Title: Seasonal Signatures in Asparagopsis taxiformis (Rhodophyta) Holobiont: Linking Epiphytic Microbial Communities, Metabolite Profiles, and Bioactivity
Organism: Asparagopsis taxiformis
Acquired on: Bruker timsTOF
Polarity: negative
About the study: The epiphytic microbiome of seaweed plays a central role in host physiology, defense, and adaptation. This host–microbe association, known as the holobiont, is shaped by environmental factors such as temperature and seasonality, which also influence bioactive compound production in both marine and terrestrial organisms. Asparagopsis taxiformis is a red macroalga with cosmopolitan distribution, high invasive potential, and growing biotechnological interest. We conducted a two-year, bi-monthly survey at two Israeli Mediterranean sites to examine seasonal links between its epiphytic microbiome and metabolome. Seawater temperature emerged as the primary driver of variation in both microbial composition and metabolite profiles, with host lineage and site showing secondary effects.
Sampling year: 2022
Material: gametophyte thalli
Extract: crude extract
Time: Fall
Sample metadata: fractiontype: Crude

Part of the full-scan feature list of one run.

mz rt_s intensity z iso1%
447.0090 823 1.8e3 - -
341.0453 825 1.6e3 - -
355.1500 826 2.4e3 - -
166.9575 826 2.1e3 - -
522.8057 828 1.4e3 - -
161.1004 830 2.1e3 - -
184.9684 831 1.5e3 - -
350.8397 833 1.5e3 - -
546.8251 833 1.3e3 - -
209.1545 834 2.7e3 - -
284.8675 836 1.6e3 - -
265.1482 837 2.2e3 - -
328.1687 837 1.9e3 - -
392.8560 838 1.8e3 - -
352.8635 841 2.8e3 - -
286.8909 841 2.4e3 - -
118.9518 842 1.9e3 - -
271.2281 844 1.3e3 - -
178.9031 845 2.6e3 - -
274.1818 849 2.9e3 - -
156.9213 849 1.9e3 - -
119.9472 853 1.2e3 - -
156.9550 857 1.9e3 - -
199.1705 858 2.6e3 - -
343.2678 858 1.7e3 - -
116.9626 859 1.2e3 - -
429.2143 860 1.2e3 - -
421.1495 861 1.8e3 - -
686.3095 862 1.7e3 - -
383.1752 862 1.6e3 - -
443.1419 863 2.2e3 - -
469.2387 863 1.7e3 - -
221.1552 863 1.3e3 - -
331.2883 863 1.2e3 - -
225.1862 864 2.8e3 - -
534.4088 865 2.9e3 - -
375.2938 865 2.4e3 - -
701.5940 865 2.1e3 - -
240.0789 865 1.5e3 - -
520.3933 865 1.3e3 - -
641.5730 867 1.9e3 - -
327.1798 867 1.6e3 - -
815.5880 867 1.4e3 - -
467.2306 868 2.7e3 - -
312.2912 869 2.3e3 - -
453.2708 869 2.2e3 - -
679.5496 870 2.2e3 - -
213.1862 870 2.2e3 - -
221.0672 870 1.6e3 - -
998.5574 870 1.3e3 - -
535.4068 870 1.1e3 - -
468.2889 871 2.3e3 - -
587.3399 871 2.0e3 - -
100.9336 871 1.6e3 - -
955.5429 871 1.3e3 - -
677.5495 873 2.9e3 1 49
690.2835 873 2.7e3 - -
902.6934 873 2.4e3 1 59
617.4827 873 1.8e3 - -
997.5537 873 1.6e3 - -
449.2945 873 1.6e3 - -
116.9621 873 1.4e3 - -
864.6526 873 1.1e3 - -
719.3183 874 1.9e3 - -
489.2687 874 1.9e3 - -
702.5978 874 1.2e3 - -
840.6566 875 2.1e3 - -
465.2243 875 1.6e3 - -
878.6485 877 2.1e3 - -
512.3616 877 1.9e3 - -
299.0446 880 1.4e3 - -
843.6753 882 2.4e3 - -
136.8918 883 1.6e3 - -
221.0673 886 1.4e3 - -
156.9210 886 1.1e3 - -
